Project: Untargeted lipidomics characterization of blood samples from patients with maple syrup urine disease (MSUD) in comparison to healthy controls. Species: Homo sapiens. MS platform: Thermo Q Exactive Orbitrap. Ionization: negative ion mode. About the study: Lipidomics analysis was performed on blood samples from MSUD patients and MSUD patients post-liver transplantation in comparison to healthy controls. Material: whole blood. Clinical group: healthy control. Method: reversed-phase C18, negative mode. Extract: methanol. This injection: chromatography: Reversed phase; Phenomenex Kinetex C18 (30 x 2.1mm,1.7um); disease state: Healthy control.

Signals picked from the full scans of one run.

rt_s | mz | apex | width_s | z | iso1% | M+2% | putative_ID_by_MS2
151 | 856.498 | 1.8e6 | 12 | 1 | 43 | - |
151 | 828.503 | 1.3e6 | 10 | 1 | 45 | - |
151 | 562.351 | 5.8e5 | 4 | 1 | 28 | - |
151 | 239.059 | 3.3e5 | 3 | - | - | - |
151 | 883.517 | 3.1e5 | 14 | - | - | - |
152 | 464.314 | 1.7e7 | 4 | 1 | 24 | 24 |
152 | 466.330 | 2.3e6 | 3 | 1 | 28 | - |
152 | 884.529 | 9.7e5 | 11 | 1 | 48 | - |
152 | 573.452 | 4.1e5 | 6 | 1 | 38 | - |
152 | 775.562 | 3.3e5 | 4 | 1 | 44 | - |
152 | 729.472 | 3.2e5 | 7 | 1 | 56 | - |
153 | 269.249 | 7.3e6 | 4 | 1 | 18 | 2 |
153 | 307.264 | 2.1e6 | 3 | - | - | - |
153 | 888.560 | 1.6e6 | 9 | 1 | 53 | - |
153 | 886.545 | 1.5e6 | 10 | 1 | 52 | - |
153 | 890.576 | 1.3e6 | 7 | 1 | 45 | - |
153 | 846.550 | 7.3e5 | 6 | - | - | - |
153 | 415.307 | 5.4e5 | 4 | 1 | 23 | - |
153 | 479.320 | 4.1e5 | 2 | - | - | - |
154 | 786.493 | 2.4e6 | 11 | 1 | 48 | - | C41H73NO11P-
154 | 840.503 | 6.4e5 | 13 | 1 | 46 | - |
154 | 369.301 | 6.2e5 | 4 | 1 | 26 | - |
155 | 595.495 | 1.8e6 | 6 | 1 | 40 | 8 | C36H67O6-
155 | 477.359 | 5.7e5 | 3 | 1 | 34 | - |
155 | 361.296 | 5.3e5 | 6 | 1 | 27 | - |
155 | 495.406 | 3.9e5 | 5 | 1 | 29 | - |
155 | 893.540 | 3.7e5 | 5 | 1 | 53 | 15 |
155 | 818.519 | 2.8e6 | 5 | 1 | 48 | 14 | C42H77NO12P-
155 | 590.383 | 1.1e6 | 4 | - | - | - |
155 | 141.016 | 7.2e5 | 38 | - | - | - |
155 | 433.332 | 3.1e5 | 3 | - | - | - |
156 | 295.264 | 7.2e5 | 4 | 1 | 19 | - |
156 | 415.322 | 6.1e5 | 3 | 1 | 30 | - |
156 | 784.477 | 4.7e5 | 14 | - | - | - |
156 | 866.519 | 4.5e5 | 8 | 1 | 56 | - |
157 | 610.409 | 4.2e5 | 4 | 1 | 29 | - |
158 | 932.587 | 6.4e5 | 6 | 1 | 57 | 26 |
158 | 816.503 | 5.7e5 | 5 | 1 | 49 | - |
158 | 917.540 | 5.5e5 | 8 | 1 | 48 | 22 |
158 | 618.414 | 3.9e5 | 4 | 1 | 42 | - |
158 | 892.590 | 3.9e5 | 10 | 1 | 48 | 20 |
159 | 842.519 | 4.9e6 | 7 | 1 | 49 | 25 | C44H77NO12P-
159 | 868.534 | 5.5e5 | 10 | 1 | 52 | - |
159 | 810.493 | 5.0e5 | 16 | 1 | 49 | - |
159 | 383.317 | 4.7e5 | 4 | 1 | 23 | - |
159 | 834.550 | 3.6e5 | 10 | 1 | 51 | 19 |
159 | 848.566 | 1.7e7 | 6 | 1 | 49 | 15 |
159 | 830.519 | 1.5e6 | 9 | 1 | 52 | - | C43H77NO12P-
159 | 731.488 | 7.3e5 | 4 | 1 | 46 | 11 |
159 | 475.343 | 4.6e5 | 4 | 1 | 26 | - |
159 | 768.482 | 4.6e5 | 9 | 1 | 41 | - |
159 | 856.535 | 3.8e5 | 17 | 1 | 53 | - |
160 | 283.264 | 1.7e8 | 4 | 1 | 19 | 2 |
160 | 567.536 | 4.6e6 | 4 | 1 | 39 | - |
160 | 613.560 | 1.9e6 | 4 | 1 | 47 | 10 |
160 | 365.267 | 1.6e6 | 4 | 1 | 21 | - |
160 | 812.509 | 1.6e6 | 17 | 1 | 51 | - |
160 | 1072.815 | 8.3e5 | 4 | 1 | 55 | - |
160 | 201.928 | 7.8e5 | 4 | - | - | - |
160 | 720.897 | 6.1e5 | 3 | 1 | 31 | - |
160 | 479.374 | 4.4e5 | 4 | 1 | 37 | - |
160 | 687.461 | 3.8e5 | 5 | 1 | 35 | - |
162 | 746.498 | 3.3e6 | 5 | 1 | 42 | 12 | C39H73NO10P-
162 | 874.581 | 2.3e6 | 6 | 1 | 48 | - |
162 | 846.550 | 2.3e6 | 5 | 1 | 50 | - |
162 | 872.566 | 1.3e6 | 9 | 1 | 52 | - |
162 | 158.974 | 8.9e5 | 52 | - | - | - |
162 | 870.550 | 7.8e5 | 9 | 1 | 59 | - |
162 | 916.592 | 6.3e5 | 9 | 1 | 49 | - |
162 | 862.581 | 4.4e5 | 8 | 1 | 46 | - |
162 | 918.607 | 4.1e5 | 8 | 1 | 51 | 13 |
163 | 772.513 | 3.0e6 | 6 | 1 | 44 | - | C41H75NO10P-
163 | 309.280 | 2.3e6 | 3 | 1 | 21 | 2 |
163 | 840.540 | 8.1e5 | 11 | 1 | 51 | - |
163 | 858.550 | 4.7e5 | 8 | 1 | 54 | - |
163 | 838.524 | 4.0e5 | 12 | 1 | 59 | - |
164 | 814.524 | 5.1e6 | 5 | 1 | 49 | 25 |
164 | 770.498 | 2.6e6 | 8 | 1 | 41 | - |
164 | 796.514 | 2.1e6 | 10 | 1 | 52 | - |
164 | 842.556 | 1.3e6 | 5 | 1 | 47 | 26 |
164 | 417.322 | 7.6e5 | 4 | 1 | 27 | - |
164 | 297.153 | 6.1e5 | 9 | - | - | - |
164 | 459.348 | 5.8e5 | 2 | 1 | 31 | - |
164 | 794.498 | 5.6e5 | 9 | 1 | 45 | - |
164 | 680.451 | 4.2e5 | 3 | 1 | 40 | - |
164 | 744.483 | 4.1e5 | 8 | 1 | 44 | - |
164 | 822.529 | 3.6e5 | 10 | 1 | 46 | - |
164 | 312.172 | 3.2e5 | 9 | - | - | - |
164 | 534.356 | 3.9e5 | 5 | 1 | 27 | - |
165 | 824.509 | 9.8e5 | 4 | 1 | 49 | - | C44H75NO11P-
166 | 826.524 | 1.5e6 | 5 | 1 | 46 | 26 |
167 | 397.332 | 7.9e5 | 4 | 1 | 26 | - |
167 | 800.508 | 6.0e5 | 5 | 1 | 49 | - |
167 | 901.665 | 1.7e6 | 5 | 1 | 54 | 20 |
167 | 297.280 | 7.4e5 | 4 | 1 | 21 | - |
167 | 311.296 | 4.2e5 | 3 | - | - | - |
168 | 798.529 | 2.3e6 | 13 | 1 | 51 | 26 | C43H77NO10P-
169 | 876.597 | 6.3e6 | 5 | 1 | 51 | 15 | C44H84NO10P [M+CH3COO]-
169 | 804.541 | 7.0e5 | 6 | 1 | 45 | - |
169 | 832.571 | 4.7e6 | 5 | 1 | 49 | - | C44H83NO11P-
169 | 1141.091 | 1.9e6 | 3 | 1 | 33 | 7 |
169 | 607.422 | 4.3e5 | 3 | 1 | 40 | - |
170 | 830.556 | 3.5e6 | 6 | 1 | 49 | - |
170 | 802.524 | 7.1e5 | 11 | 1 | 44 | - | C42H78NO11P [M-H]-
170 | 854.555 | 4.8e5 | 5 | 1 | 42 | - |
171 | 774.529 | 7.7e5 | 6 | 1 | 48 | 15 |
171 | 557.458 | 6.3e5 | 5 | 1 | 40 | - |
171 | 899.650 | 5.9e5 | 4 | 1 | 53 | - |
171 | 757.916 | 4.6e5 | 3 | 2 | 79 | - |
171 | 483.385 | 3.9e5 | 4 | 1 | 39 | - |
171 | 1151.706 | 1.1e6 | 4 | 1 | 71 | 28 |
171 | 856.571 | 8.5e5 | 7 | 1 | 50 | - |
171 | 705.520 | 7.4e5 | 3 | 1 | 42 | - |
171 | 826.561 | 5.6e5 | 10 | 1 | 52 | - |
171 | 728.488 | 5.6e5 | 6 | 1 | 47 | - |
171 | 375.294 | 3.7e5 | 14 | 1 | 26 | - |
171 | 411.348 | 3.2e5 | 5 | 1 | 31 | - |
172 | 482.255 | 5.9e5 | 5 | 2 | 58 | - |
172 | 900.598 | 5.5e5 | 9 | 1 | 56 | - |
172 | 329.288 | 5.4e5 | 17 | 1 | 20 | - |
172 | 824.546 | 5.1e5 | 13 | 1 | 47 | - | C45H79NO10P-
172 | 902.612 | 3.2e5 | 7 | 1 | 50 | 27 |
172 | 752.488 | 3.2e5 | 4 | 1 | 39 | - |
172 | 830.500 | 3.1e5 | 3 | 1 | 60 | - |
173 | 389.309 | 5.8e6 | 16 | 1 | 26 | 3 |
173 | 311.296 | 3.0e6 | 4 | 1 | 24 | 3 |
173 | 754.503 | 1.3e6 | 10 | 1 | 47 | - |
173 | 756.519 | 9.8e5 | 11 | 1 | 45 | - |
173 | 731.536 | 7.2e5 | 3 | - | - | - |
173 | 824.509 | 5.0e5 | 3 | 1 | 53 | - |
174 | 834.586 | 2.4e6 | 6 | 1 | 47 | 14 | C42H82NO9P [M+CH3COO]-
174 | 679.318 | 6.4e5 | 3 | 1 | 42 | - | C31H42F3N8O6-
174 | 778.511 | 5.8e5 | 5 | 1 | 41 | 99 |
175 | 337.311 | 4.3e5 | 4 | 1 | 22 | - |
175 | 807.503 | 3.3e5 | 4 | - | - | - |
175 | 719.535 | 4.7e5 | 4 | 1 | 44 | 10 |
176 | 459.327 | 2.5e6 | 5 | 1 | 34 | 6 |
176 | 857.519 | 2.3e6 | 3 | 1 | 52 | - |
176 | 732.518 | 1.8e6 | 5 | 1 | 40 | 10 |
176 | 777.577 | 5.7e5 | 3 | 1 | 43 | 10 | C39H79N2O7P [M+CH3COO]-
177 | 833.519 | 1.9e6 | 3 | - | - | - | PI 34:2, C43H79O13P [M-H]-
177 | 782.498 | 8.1e5 | 3 | 1 | 45 | - |
177 | 730.504 | 1.5e6 | 10 | 1 | 43 | - | C39H73NO9P-
177 | 860.602 | 1.4e6 | 6 | 1 | 50 | - | C44H84NO9P [M+CH3COO]-
177 | 858.587 | 1.2e6 | 7 | 1 | 50 | - | C46H85NO11P-
177 | 782.534 | 1.2e6 | 8 | 1 | 48 | - |
177 | 580.339 | 8.8e5 | 3 | 1 | 37 | - |
177 | 758.534 | 8.5e5 | 7 | 1 | 47 | 13 |
177 | 425.364 | 6.4e5 | 4 | 1 | 32 | - |
177 | 775.562 | 4.3e5 | 3 | 1 | 37 | - |
178 | 883.535 | 1.8e6 | 4 | 1 | 54 | - | PI 38:5, C47H81O13P [M-H]-
178 | 859.533 | 8.6e5 | 4 | 1 | 45 | - |
179 | 808.514 | 3.4e6 | 3 | 1 | 50 | - | C44H76NO10P [M-H]-
179 | 784.513 | 8.3e5 | 4 | 1 | 51 | - |
179 | 461.364 | 4.2e5 | 3 | 1 | 31 | - |
179 | 1179.737 | 3.1e5 | 3 | 1 | 74 | - |
179 | 736.610 | 4.3e5 | 6 | 1 | 47 | 14 |
179 | 739.585 | 3.3e5 | 5 | 1 | 47 | - |
180 | 733.551 | 1.7e7 | 3 | 1 | 44 | 11 |
180 | 659.512 | 7.9e5 | 3 | 1 | 40 | - |
180 | 734.499 | 4.5e5 | 3 | - | - | - |
180 | 719.535 | 3.5e5 | 3 | 1 | 45 | - |
180 | 815.555 | 3.3e5 | 3 | - | - | - |
181 | 695.466 | 8.5e5 | 3 | 1 | 45 | - | PA 36:4, C39H69O8P [M-H]-
181 | 883.655 | 5.6e5 | 4 | 1 | 53 | - |
181 | 862.615 | 4.5e5 | 8 | 1 | 54 | 14 |
181 | 519.348 | 4.1e5 | 5 | 1 | 35 | - |
182 | 759.566 | 1.4e7 | 4 | 1 | 47 | - |
182 | 834.529 | 9.5e6 | 4 | 1 | 68 | - |
182 | 564.344 | 8.2e6 | 4 | 1 | 37 | 8 |
182 | 671.466 | 2.9e6 | 4 | 1 | 41 | 10 | PA 34:2, C37H69O8P [M-H]-
182 | 760.515 | 2.8e6 | 4 | 1 | 44 | - |
182 | 887.685 | 1.7e6 | 4 | 1 | 62 | 16 |
182 | 845.507 | 7.0e5 | 4 | 1 | 54 | - |
182 | 1285.763 | 5.7e5 | 3 | - | - | - |
182 | 1225.743 | 5.0e5 | 3 | 1 | 71 | - |
182 | 685.528 | 4.7e5 | 4 | - | - | - |
182 | 909.550 | 4.0e5 | 4 | 1 | 59 | - |
183 | 885.550 | 3.9e7 | 3 | 1 | 52 | 16 |
183 | 861.550 | 5.3e6 | 3 | 1 | 51 | - | PI 36:2, C45H83O13P [M-H]-
183 | 697.482 | 8.3e5 | 4 | 1 | 43 | - | PA 36:3, C39H71O8P [M-H]-
183 | 744.519 | 5.4e5 | 3 | 1 | 36 | 10 |
183 | 748.519 | 3.8e5 | 4 | 1 | 32 | 37 |
184 | 810.529 | 5.9e7 | 4 | 1 | 50 | 15 |
184 | 786.529 | 1.1e7 | 4 | 1 | 47 | - | PS 36:2, C42H78NO10P [M-H]-
184 | 832.512 | 8.0e5 | 4 | 1 | 46 | - |
184 | 911.565 | 5.9e5 | 4 | 1 | 60 | - | PI 40:5, C49H85O13P [M-H]-
184 | 673.528 | 4.3e5 | 4 | 1 | 43 | - |
184 | 747.566 | 1.0e7 | 4 | 1 | 43 | 10 |
184 | 339.327 | 1.2e6 | 4 | 1 | 24 | - |
184 | 885.669 | 1.2e6 | 4 | 1 | 56 | - |
184 | 777.577 | 1.1e6 | 4 | 1 | 48 | - |
184 | 365.342 | 7.5e5 | 4 | - | - | - |
184 | 824.545 | 7.4e5 | 5 | 1 | 52 | - | C45H79NO10P-
184 | 779.592 | 6.4e5 | 4 | 1 | 51 | - |
184 | 774.530 | 6.1e5 | 4 | - | - | - | PS 35:1, C41H78NO10P [M-H]-
184 | 1082.684 | 5.6e5 | 2 | - | - | - | C54H100NO20-
184 | 773.534 | 3.9e5 | 4 | - | - | - |
184 | 353.343 | 3.6e5 | 4 | - | - | - |
184 | 785.582 | 3.5e5 | 4 | - | - | - |
